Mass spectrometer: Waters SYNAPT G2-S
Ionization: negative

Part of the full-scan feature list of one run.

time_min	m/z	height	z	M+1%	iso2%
11.26	712.490	2.2e3	1	60	-
11.28	721.499	5.2e3	-	-	-
11.28	813.545	3.2e3	-	-	-
11.28	780.482	3.0e3	-	-	-
11.28	831.582	2.6e3	-	-	-
11.30	787.532	5.0e3	-	-	-
11.30	693.469	3.3e3	-	-	-
11.30	756.516	1.8e3	-	-	-
11.35	818.565	2.4e3	-	-	-
11.35	760.525	1.8e3	-	-	-
11.38	794.512	3.4e3	-	-	-
11.39	303.233	5.2e3	1	18	-
11.39	878.588	2.9e3	-	-	-
11.45	439.378	5.3e3	1	31	-
11.51	555.384	3.0e3	1	47	12
11.53	279.233	2.0e4	-	-	-
11.65	774.529	1.8e3	-	-	-
11.70	868.511	1.7e3	-	-	-
11.81	535.400	2.5e3	1	25	-
11.93	397.368	2.2e3	1	25	-
11.93	827.561	2.0e3	-	-	-
11.98	255.233	4.6e3	-	-	-
12.03	281.248	5.7e3	1	21	-
12.16	369.336	2.0e3	1	25	-
12.18	774.539	7.1e3	1	77	-
12.18	739.510	3.6e3	-	-	-
12.18	773.531	3.1e3	-	-	-
12.18	846.543	2.7e3	1	29	36
12.18	795.518	2.0e3	-	-	-
12.18	498.261	2.0e3	1	26	-
12.19	766.537	1.8e5	1	40	12
12.19	742.536	4.3e4	1	39	-
12.19	865.500	4.1e4	1	51	15
12.19	740.521	3.7e4	1	42	-
12.19	714.506	3.4e4	1	41	-
12.19	748.526	2.9e4	1	48	24
12.19	722.511	2.9e4	1	43	20
12.19	790.537	2.9e4	1	47	25
12.19	764.521	2.2e4	1	46	-
12.19	500.277	1.4e4	1	29	10
12.19	716.519	1.2e4	1	34	14
12.19	876.558	9.2e3	1	54	20
12.19	698.511	5.2e3	1	39	16
12.19	648.460	4.9e3	1	26	12
12.19	902.573	4.8e3	1	57	21
12.19	787.530	3.3e3	1	57	-
12.19	822.436	3.2e3	1	60	31
12.19	485.272	2.6e3	1	43	9
12.19	721.500	2.5e3	-	-	-
12.19	134.895	2.3e3	-	-	-
12.19	761.531	2.3e3	1	39	-
12.19	303.233	1.9e3	1	19	-
12.19	816.443	1.9e3	1	35	-
12.19	476.278	1.8e3	1	33	-
12.19	817.556	1.8e3	-	-	-
12.19	528.308	1.8e3	1	29	-
12.19	846.525	1.8e3	1	74	17
12.21	524.277	8.0e3	1	29	-
12.21	746.507	7.6e3	1	52	-
12.21	840.447	4.0e3	1	57	-
12.21	814.431	3.8e3	1	50	-
12.21	848.451	3.4e3	1	56	32
12.21	478.293	3.0e3	1	26	-
12.21	526.291	2.7e3	1	28	-
12.21	780.552	2.3e3	-	-	-
12.21	771.515	2.2e3	-	-	-
12.21	801.562	2.2e3	1	51	-
12.23	661.437	3.1e3	-	-	-
12.23	772.522	2.1e3	-	-	-
12.34	732.561	4.1e3	1	47	17
12.36	778.566	2.0e3	1	50	39
12.58	582.510	2.2e3	1	43	-
12.67	566.478	2.4e3	1	35	-
12.74	283.264	3.8e3	1	27	-
12.74	878.568	2.0e3	-	-	-
12.93	610.540	2.4e3	1	44	15
12.94	381.373	1.9e3	1	23	-
13.06	383.353	3.5e3	1	32	-
13.33	135.971	2.4e3	-	-	-
13.36	141.924	3.4e4	-	-	-
13.36	168.989	6.8e3	-	-	-
13.36	142.924	4.1e3	-	-	-
13.39	265.147	9.2e4	1	11	-
13.39	738.506	8.1e4	1	37	-
13.39	421.225	5.2e4	1	19	-
13.39	764.521	4.9e4	1	41	-
13.39	777.546	1.0e4	1	44	18
13.39	867.548	3.7e3	1	52	24
13.39	453.394	2.3e3	-	-	-
13.39	801.559	2.0e3	-	-	-
13.41	838.430	1.4e5	1	50	20
13.41	864.445	8.0e4	1	56	-
13.41	293.179	7.3e4	1	13	-
13.41	885.547	3.4e4	1	49	-
13.41	842.460	2.5e4	1	51	20
13.41	786.526	2.3e4	1	45	-
13.41	279.163	1.9e4	-	-	-
13.41	812.540	1.8e4	1	43	10
13.41	745.500	1.6e4	1	53	-
13.41	881.515	1.5e4	1	53	18
13.41	810.527	1.4e4	1	41	-
13.41	865.499	1.4e4	1	47	29
13.41	307.194	1.4e4	-	-	-
13.41	822.435	1.2e4	1	55	-
13.41	848.451	1.0e4	1	62	-
13.41	836.537	9.9e3	1	36	-
13.41	835.530	9.6e3	-	-	-
13.41	321.210	9.4e3	-	-	-
13.41	337.205	8.8e3	-	-	-
13.41	846.430	7.8e3	1	65	-
13.41	750.531	6.0e3	1	43	33
13.41	850.465	5.7e3	1	21	-
13.41	862.438	5.7e3	-	-	-
13.41	836.436	5.4e3	1	38	-
13.41	816.445	5.3e3	1	63	-
13.41	465.303	5.0e3	1	25	-
13.41	775.543	4.8e3	-	-	-
13.41	890.462	4.8e3	1	66	49
13.41	912.465	4.4e3	-	-	-
13.41	774.533	4.0e3	-	-	-
13.41	773.528	3.8e3	-	-	-
13.41	719.465	3.6e3	1	34	-
13.41	841.500	3.4e3	1	41	-
13.41	731.521	3.4e3	1	43	-
13.41	699.495	3.2e3	1	29	-
13.41	888.453	3.1e3	-	-	-
13.41	771.513	3.0e3	1	73	-
13.41	760.512	3.0e3	-	-	-
13.41	351.220	3.0e3	-	-	-
13.41	780.481	2.9e3	1	37	-
13.41	721.501	2.8e3	-	-	-
13.41	814.431	2.6e3	-	-	-
13.41	798.436	2.5e3	1	50	-
13.41	872.448	2.4e3	1	86	-
13.41	817.501	2.4e3	1	31	-
13.41	761.529	2.4e3	1	44	27
13.41	736.518	2.3e3	1	50	-
13.41	857.515	2.3e3	1	58	-
13.41	814.473	2.1e3	1	72	-
13.41	705.505	2.1e3	-	-	-
13.41	769.500	1.9e3	1	57	-
13.41	100.934	1.9e3	-	-	-
13.41	794.508	1.9e3	-	-	-
13.41	717.524	1.9e3	-	-	-
13.41	323.189	1.8e3	-	-	-
13.41	769.551	1.8e3	-	-	-
13.41	893.568	1.7e3	1	65	-
13.41	718.535	1.7e3	-	-	-
13.42	116.928	5.5e4	-	-	-
13.42	216.854	4.7e4	-	-	-
13.42	134.895	4.6e4	-	-	-
13.42	887.561	2.9e4	1	44	11
13.42	600.202	1.7e4	1	39	11
13.42	136.892	1.5e4	-	-	-
13.42	922.487	1.4e4	1	57	30
13.42	861.546	1.4e4	1	53	22
13.42	199.851	1.1e4	-	-	-
13.42	624.202	9.3e3	1	42	-
13.42	840.528	8.7e3	1	52	45
13.42	845.425	8.7e3	-	-	-
13.42	217.854	8.7e3	-	-	-
13.42	275.168	6.9e3	1	16	-
13.42	876.501	6.3e3	1	54	-
13.42	99.926	6.0e3	-	-	-
13.42	770.567	5.4e3	1	56	15
13.42	117.929	5.4e3	-	-	-
13.42	902.518	4.9e3	1	63	32
13.42	311.168	4.6e3	-	-	-
13.42	898.487	3.8e3	1	59	38
13.42	578.217	3.4e3	-	-	-
13.42	135.895	3.3e3	-	-	-
13.42	626.214	2.8e3	1	47	-
13.42	818.566	2.8e3	1	47	100
13.42	819.498	2.7e3	1	39	-
13.42	913.577	2.5e3	1	77	24
13.42	598.188	2.2e3	-	-	-
13.42	325.184	2.1e3	-	-	-
13.42	822.560	2.1e3	-	-	-
13.42	483.272	1.9e3	-	-	-
13.42	628.232	1.9e3	1	36	-
13.42	576.202	1.9e3	-	-	-
13.44	256.846	3.3e3	-	-	-
13.44	796.533	3.1e3	1	46	-
13.44	343.995	2.0e3	-	-	-
13.46	850.557	5.8e4	1	45	19
13.46	500.277	4.9e4	1	23	7
13.46	524.277	2.5e4	1	30	-
13.46	790.536	1.7e4	1	41	25
13.46	478.292	7.8e3	1	22	-
13.46	802.557	6.8e3	1	44	-
13.46	878.586	6.7e3	1	49	21
13.46	526.292	6.5e3	1	29	-
13.46	528.308	5.9e3	1	26	-
13.46	776.544	5.4e3	-	-	-
13.46	498.261	5.4e3	1	25	-
13.46	476.277	4.3e3	1	27	-
13.46	854.586	3.9e3	1	45	20
13.46	303.232	3.2e3	1	19	-
13.46	194.906	2.6e3	-	-	-
13.46	800.542	2.2e3	1	47	-
13.46	588.328	2.0e3	1	48	-
13.47	804.572	2.3e4	1	48	12
13.47	830.588	2.1e4	1	46	13
13.47	826.557	1.5e4	1	58	23
13.47	744.550	6.4e3	1	48	-
13.47	747.564	6.1e3	1	38	-
13.47	687.543	2.9e3	1	46	-
13.47	749.576	2.8e3	1	40	-
13.47	834.523	2.6e3	-	-	-
13.49	568.264	5.5e3	1	26	-
13.49	806.493	5.2e3	1	53	-
13.49	714.550	5.0e3	1	47	12
13.49	832.508	3.5e3	1	69	-
13.49	760.555	3.3e3	1	51	-
13.49	592.264	2.9e3	1	31	-
13.49	918.544	2.7e3	1	54	-
13.49	816.552	1.9e3	-	-	-
13.62	274.885	2.5e3	-	-	-
13.62	342.872	2.0e3	1	20	-
13.71	248.960	5.4e4	1	4	1
13.71	316.947	5.2e4	1	5	2
13.71	112.986	4.1e4	1	2	-
13.71	384.934	3.6e4	1	6	2
13.71	452.921	3.5e4	1	7	2
13.71	520.909	2.8e4	1	9	4
13.71	588.896	2.6e4	1	10	4
13.71	180.973	1.7e4	1	3	1
13.71	656.882	1.3e4	1	11	4
13.71	792.857	9.5e3	1	10	-
13.71	724.870	9.5e3	1	10	5
13.71	860.843	7.3e3	1	14	10
13.71	928.830	5.1e3	-	-	-
13.71	996.816	4.2e3	-	-	-
13.71	1064.803	3.0e3	-	-	-
13.71	1080.777	2.5e3	1	35	-
13.71	1132.789	2.4e3	-	-	-
13.71	902.824	2.4e3	-	-	-
13.71	868.829	2.2e3	-	-	-
13.71	936.815	2.1e3	-	-	-
13.71	1004.803	2.1e3	-	-	-
13.71	1148.761	1.9e3	-	-	-
13.71	894.835	1.7e3	-	-	-
13.73	604.870	6.4e3	1	12	11
13.73	536.882	4.7e3	1	12	11
13.73	740.843	4.6e3	1	14	-
13.73	672.856	4.3e3	1	12	9
13.73	468.895	4.0e3	-	-	-
13.73	876.817	3.9e3	1	16	13
13.73	808.830	3.8e3	1	12	12
13.73	944.804	3.3e3	1	23	24
13.73	1012.791	2.7e3	-	-	-
13.73	514.892	2.4e3	1	12	-
13.73	400.908	2.2e3	-	-	-
13.73	834.837	1.9e3	-	-	-
13.75	582.879	2.3e3	-	-	-
13.79	310.930	3.4e3	-	-	-
13.79	446.905	2.2e3	-	-	-
13.81	378.918	4.3e3	1	9	-
13.94	242.943	5.7e3	-	-	-
13.99	328.903	2.0e3	-	-	-
14.02	322.886	7.8e3	1	10	39
14.02	340.859	5.0e3	-	-	-
14.02	344.836	4.0e3	-	-	-
14.02	342.855	3.6e3	-	-	-
14.02	192.929	3.4e3	-	-	-
14.02	288.936	2.9e3	1	25	-
14.02	538.803	2.8e3	-	-	-
14.02	346.831	2.7e3	-	-	-
14.02	232.891	2.5e3	-	-	-
14.02	158.979	2.3e3	1	16	25
14.02	252.861	2.2e3	-	-	-
14.02	276.881	2.1e3	-	-	-
14.02	319.889	2.1e3	-	-	-
14.02	250.864	1.9e3	-	-	-
14.02	470.818	1.9e3	-	-	-
14.02	390.873	1.9e3	-	-	-
14.02	312.864	1.8e3	-	-	-
14.04	326.863	2.4e3	-	-	-
14.04	190.928	2.2e3	-	-	-
14.06	304.914	1.8e4	1	5	5
14.06	320.886	2.8e3	-	-	-
14.07	174.956	3.3e4	1	4	-
14.07	130.966	7.2e3	-	-	-
14.07	146.961	3.7e3	-	-	-
14.07	324.863	2.0e3	-	-	-
14.07	434.871	1.8e3	-	-	-
14.09	440.888	2.6e3	-	-	-
14.12	310.930	2.8e3	1	7	-
14.14	378.917	3.1e3	-	-	-
14.19	248.960	3.8e3	-	-	-
14.21	180.973	2.0e3	-	-	-
14.24	316.947	2.8e3	-	-	-
14.42	146.939	3.3e3	-	-	-
14.42	262.858	1.8e3	-	-	-
14.46	190.929	5.0e3	1	7	-
14.46	408.822	3.8e3	-	-	-
14.49	294.830	2.6e3	-	-	-
14.50	340.835	5.3e3	-	-	-
14.54	476.809	2.3e3	1	18	19
